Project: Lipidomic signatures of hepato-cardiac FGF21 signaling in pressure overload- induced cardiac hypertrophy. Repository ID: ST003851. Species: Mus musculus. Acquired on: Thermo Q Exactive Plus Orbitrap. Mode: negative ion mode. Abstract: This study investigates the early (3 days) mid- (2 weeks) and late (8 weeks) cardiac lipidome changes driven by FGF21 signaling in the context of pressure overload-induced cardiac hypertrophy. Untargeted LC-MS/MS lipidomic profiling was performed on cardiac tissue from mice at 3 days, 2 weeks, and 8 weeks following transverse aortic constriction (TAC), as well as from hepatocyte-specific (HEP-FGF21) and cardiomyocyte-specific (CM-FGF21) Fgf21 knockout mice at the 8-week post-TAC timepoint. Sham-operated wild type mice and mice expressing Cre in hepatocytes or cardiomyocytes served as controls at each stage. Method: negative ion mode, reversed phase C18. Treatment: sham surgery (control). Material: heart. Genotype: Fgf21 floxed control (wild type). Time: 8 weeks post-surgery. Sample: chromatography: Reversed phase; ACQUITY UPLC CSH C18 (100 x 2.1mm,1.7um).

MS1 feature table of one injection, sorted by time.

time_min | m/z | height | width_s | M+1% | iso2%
15.74 | 253.1194 | 1.4e5 | 70 | - | -
15.76 | 166.0862 | 1.7e5 | 112 | - | -
15.76 | 176.0707 | 1.5e5 | 58 | - | -
15.77 | 385.0114 | 6.5e4 | 13 | - | -
15.80 | 325.1811 | 2.2e5 | 7 | - | -
15.80 | 172.8887 | 7.6e4 | 17 | - | -
15.80 | 467.0341 | 6.9e4 | 29 | - | -
15.81 | 232.9297 | 6.2e4 | 11 | - | -
15.83 | 158.8920 | 2.9e5 | 7 | - | -
15.85 | 293.1799 | 1.5e5 | 43 | - | -
15.85 | 235.9306 | 6.5e4 | 51 | - | -
15.85 | 742.6333 | 6.5e4 | 32 | - | -
15.88 | 279.1717 | 1.9e5 | 69 | - | -
15.88 | 166.0498 | 6.6e4 | 49 | - | -
15.88 | 709.6481 | 6.5e4 | 7 | - | -
15.88 | 153.0657 | 6.4e4 | 35 | - | -
15.90 | 219.1134 | 1.8e5 | 249 | - | -
15.90 | 610.5619 | 7.5e4 | 46 | - | -
15.90 | 245.0042 | 6.9e4 | 18 | - | -
15.90 | 175.0503 | 6.6e4 | 66 | - | -
15.90 | 627.0295 | 6.3e4 | 146 | - | -
15.90 | 582.5306 | 6.1e4 | 16 | - | -
15.91 | 265.1560 | 7.1e4 | 43 | - | -
15.91 | 237.1243 | 7.1e4 | 50 | - | -
15.91 | 159.9777 | 7.0e4 | 32 | - | -
15.92 | 293.1798 | 1.8e5 | 7 | - | -
15.94 | 158.8919 | 2.5e5 | 6 | - | -
15.94 | 173.0809 | 6.5e4 | 27 | - | -
15.94 | 675.0476 | 6.4e4 | 169 | - | -
15.95 | 230.9882 | 6.5e4 | 4 | - | -
15.95 | 541.0511 | 6.5e4 | 169 | - | -
15.99 | 263.7725 | 6.1e4 | 17 | - | -
16.01 | 216.8797 | 4.8e5 | 52 | - | -
16.01 | 210.8480 | 4.4e5 | 178 | - | -
16.01 | 205.8771 | 3.8e5 | 14 | - | -
16.01 | 204.8782 | 3.4e5 | 11 | - | -
16.01 | 219.8748 | 3.4e5 | 15 | - | -
16.01 | 168.8352 | 3.3e5 | 10 | - | -
16.01 | 199.8503 | 2.8e5 | 63 | - | -
16.01 | 161.9125 | 2.5e5 | 9 | - | -
16.01 | 206.8784 | 2.3e5 | 11 | - | -
16.01 | 165.8362 | 2.2e5 | 7 | - | -
16.01 | 209.8799 | 2.2e5 | 7 | - | -
16.01 | 173.8813 | 2.1e5 | 6 | - | -
16.01 | 199.8483 | 1.8e5 | 7 | - | -
16.01 | 218.8773 | 1.6e5 | 52 | - | -
16.01 | 156.0654 | 1.5e5 | 78 | - | -
16.01 | 249.8919 | 1.4e5 | 6 | - | -
16.01 | 218.8752 | 1.4e5 | 10 | - | -
16.01 | 236.8686 | 1.2e5 | 6 | - | -
16.01 | 189.8605 | 1.2e5 | 7 | - | -
16.01 | 239.8682 | 1.1e5 | 9 | - | -
16.01 | 237.8675 | 1.0e5 | 9 | - | -
16.01 | 185.9103 | 9.6e4 | 8 | - | -
16.01 | 220.8726 | 9.5e4 | 14 | - | -
16.01 | 371.0153 | 9.0e4 | 235 | - | -
16.01 | 247.8988 | 8.9e4 | 8 | - | -
16.01 | 167.8333 | 8.2e4 | 7 | - | -
16.01 | 233.8695 | 7.3e4 | 57 | - | -
16.01 | 177.9075 | 7.2e4 | 24 | - | -
16.01 | 194.8526 | 6.7e4 | 12 | - | -
16.01 | 435.0277 | 6.5e4 | 196 | - | -
16.01 | 174.8267 | 6.5e4 | 42 | - | -
16.03 | 192.8554 | 4.8e5 | 6 | - | -
16.03 | 195.8544 | 4.5e5 | 10 | - | -
16.03 | 176.8584 | 3.6e5 | 37 | - | -
16.03 | 201.8791 | 2.7e5 | 11 | - | -
16.03 | 163.8392 | 2.3e5 | 7 | - | -
16.03 | 208.8483 | 2.0e5 | 8 | - | -
16.03 | 184.8577 | 1.6e5 | 11 | - | -
16.03 | 153.8674 | 1.2e5 | 6 | - | -
16.03 | 201.8472 | 1.2e5 | 8 | - | -
16.03 | 222.8737 | 1.2e5 | 8 | - | -
16.03 | 174.8280 | 1.0e5 | 9 | - | -
16.03 | 224.8707 | 9.6e4 | 7 | - | -
16.03 | 224.8265 | 9.2e4 | 9 | - | -
16.03 | 234.8197 | 7.9e4 | 7 | - | -
16.03 | 230.9882 | 6.7e4 | 8 | - | -
16.03 | 397.0114 | 6.1e4 | 17 | - | -
16.04 | 172.8309 | 1.4e5 | 8 | - | -
16.04 | 389.0062 | 6.6e4 | 81 | - | -
16.07 | 275.1406 | 7.4e4 | 70 | - | -
16.07 | 212.9102 | 6.8e4 | 74 | - | -
16.10 | 1027.8682 | 7.3e4 | 26 | - | -
16.10 | 173.0710 | 6.4e4 | 30 | - | -
16.10 | 245.0041 | 6.3e4 | 11 | - | -
16.11 | 220.1087 | 7.5e4 | 116 | - | -
16.11 | 517.0311 | 7.3e4 | 30 | - | -
16.16 | 158.8919 | 2.8e5 | 13 | - | -
16.17 | 419.0332 | 1.0e5 | 28 | - | -
16.17 | 463.0229 | 7.1e4 | 123 | - | -
16.17 | 621.0386 | 6.5e4 | 24 | - | -
16.18 | 175.8877 | 7.8e4 | 13 | - | -
16.20 | 293.1798 | 1.7e5 | 16 | - | -
16.20 | 387.0270 | 1.2e5 | 34 | - | -
16.20 | 301.0119 | 7.1e4 | 38 | - | -
16.20 | 312.1676 | 6.4e4 | 68 | - | -
16.21 | 238.9321 | 8.7e4 | 112 | - | -
16.21 | 661.0323 | 7.5e4 | 17 | - | -
16.21 | 381.2327 | 7.3e4 | 14 | - | -
16.21 | 709.6478 | 6.8e4 | 28 | - | -
16.21 | 726.6467 | 6.2e4 | 57 | - | -
16.21 | 271.0213 | 6.1e4 | 8 | - | -
16.22 | 221.1291 | 3.0e5 | 70 | - | -
16.22 | 730.6198 | 1.4e5 | 27 | - | -
16.22 | 399.0105 | 7.7e4 | 16 | - | -
16.22 | 209.0925 | 7.1e4 | 102 | - | -
16.22 | 215.0820 | 6.4e4 | 58 | - | -
16.22 | 332.9986 | 6.2e4 | 21 | - | -
16.23 | 481.0132 | 6.7e4 | 28 | - | -
16.23 | 582.5307 | 6.5e4 | 16 | - | -
16.24 | 158.8919 | 2.6e5 | 10 | - | -
16.24 | 245.0042 | 7.2e4 | 33 | - | -
16.25 | 547.0219 | 8.9e4 | 72 | - | -
16.25 | 223.1084 | 7.1e4 | 82 | - | -
16.25 | 659.0364 | 7.1e4 | 28 | - | -
16.25 | 296.9972 | 6.4e4 | 12 | - | -
16.27 | 160.9727 | 6.5e4 | 15 | - | -
16.27 | 595.0232 | 6.1e4 | 60 | - | -
16.32 | 230.9882 | 7.5e4 | 24 | - | -
16.32 | 225.9262 | 6.9e4 | 8 | - | -
16.32 | 237.8675 | 6.4e4 | 89 | - | -
16.34 | 182.8556 | 4.5e5 | 9 | - | -
16.34 | 176.8583 | 3.9e5 | 7 | - | -
16.34 | 172.8292 | 3.8e5 | 6 | - | -
16.34 | 186.1126 | 3.6e5 | 135 | - | -
16.34 | 165.8362 | 2.2e5 | 7 | - | -
16.34 | 181.8562 | 2.2e5 | 8 | - | -
16.34 | 203.8774 | 2.0e5 | 18 | - | -
16.34 | 209.9484 | 1.6e5 | 47 | - | -
16.34 | 174.8280 | 1.4e5 | 9 | - | -
16.34 | 201.8013 | 1.3e5 | 10 | - | -
16.34 | 222.8293 | 1.1e5 | 7 | - | -
16.34 | 224.8707 | 9.0e4 | 15 | - | -
16.34 | 155.8645 | 8.7e4 | 34 | - | -
16.34 | 234.8197 | 8.5e4 | 7 | - | -
16.34 | 189.8605 | 8.4e4 | 7 | - | -
16.34 | 177.9075 | 8.0e4 | 10 | - | -
16.34 | 220.8725 | 6.9e4 | 10 | - | -
16.34 | 162.8379 | 6.7e4 | 33 | - | -
16.34 | 194.8526 | 6.7e4 | 10 | - | -
16.36 | 367.0208 | 6.5e4 | 45 | - | -
16.36 | 167.8333 | 6.2e4 | 5 | - | -
16.41 | 176.8866 | 1.1e5 | 78 | - | -
16.41 | 230.1031 | 7.0e4 | 40 | - | -
16.44 | 158.8919 | 3.1e5 | 64 | - | -
16.44 | 746.6149 | 1.9e5 | 27 | - | -
16.44 | 485.0249 | 6.7e4 | 104 | - | -
16.47 | 261.7754 | 6.9e4 | 98 | - | -
16.48 | 160.8408 | 6.1e4 | 23 | - | -
16.50 | 469.0296 | 1.0e5 | 163 | - | -
16.50 | 235.9306 | 9.2e4 | 48 | - | -
16.53 | 405.0173 | 1.1e5 | 47 | - | -
16.53 | 417.0173 | 6.6e4 | 45 | - | -
16.53 | 413.0261 | 6.4e4 | 93 | - | -
16.54 | 224.8798 | 1.1e5 | 88 | - | -
16.54 | 403.0216 | 9.1e4 | 100 | - | -
16.54 | 539.0351 | 6.9e4 | 33 | - | -
16.54 | 525.0193 | 6.7e4 | 11 | - | -
16.54 | 573.0380 | 6.1e4 | 8 | - | -
16.55 | 236.9300 | 1.7e5 | 94 | - | -
16.55 | 161.8883 | 6.8e4 | 68 | - | -
16.55 | 689.0639 | 6.2e4 | 5 | - | -
16.56 | 221.0242 | 6.9e4 | 221 | - | -
16.56 | 395.0156 | 6.4e4 | 19 | - | -
16.56 | 655.0614 | 6.2e4 | 32 | - | -
16.56 | 427.0213 | 6.2e4 | 27 | - | -
16.59 | 246.9998 | 1.3e5 | 213 | - | -
16.59 | 230.9882 | 6.2e4 | 7 | - | -
16.63 | 709.6479 | 7.0e4 | 6 | - | -
16.64 | 222.8737 | 6.6e4 | 12 | - | -
16.66 | 609.5581 | 1.5e5 | 7 | - | -
16.67 | 445.0322 | 6.4e4 | 110 | - | -
16.67 | 631.0421 | 6.2e4 | 29 | - | -
16.68 | 212.9974 | 9.2e4 | 40 | - | -
16.68 | 423.0083 | 7.9e4 | 343 | - | -
16.68 | 467.0342 | 6.5e4 | 73 | - | -
16.70 | 746.6135 | 1.4e5 | 28 | - | -
16.70 | 319.0027 | 7.0e4 | 55 | - | -
16.70 | 230.9878 | 6.9e4 | 4 | - | -
16.73 | 358.9962 | 6.2e4 | 17 | - | -
16.75 | 593.0439 | 7.7e4 | 117 | - | -
16.75 | 639.0296 | 6.1e4 | 18 | - | -
16.76 | 230.9879 | 8.5e4 | 4 | - | -
16.76 | 431.0162 | 7.1e4 | 114 | - | -
16.76 | 223.1084 | 6.3e4 | 29 | - | -
16.77 | 413.0060 | 7.4e4 | 5 | - | -
16.77 | 206.9879 | 6.3e4 | 12 | - | -
16.77 | 477.0187 | 6.1e4 | 22 | - | -
16.79 | 289.0119 | 8.0e4 | 67 | - | -
16.81 | 232.9296 | 6.7e4 | 86 | - | -
16.83 | 353.0048 | 6.1e4 | 90 | - | -
16.86 | 230.9872 | 6.6e4 | 18 | - | -
16.87 | 172.8887 | 8.0e4 | 108 | - | -
16.87 | 267.0065 | 7.3e4 | 186 | - | -
16.87 | 481.0131 | 6.4e4 | 43 | - | -
16.90 | 291.0075 | 1.2e5 | 211 | - | -
16.90 | 230.9882 | 7.2e4 | 17 | - | -
16.90 | 367.0205 | 6.9e4 | 91 | - | -
16.90 | 421.0122 | 6.6e4 | 198 | - | -
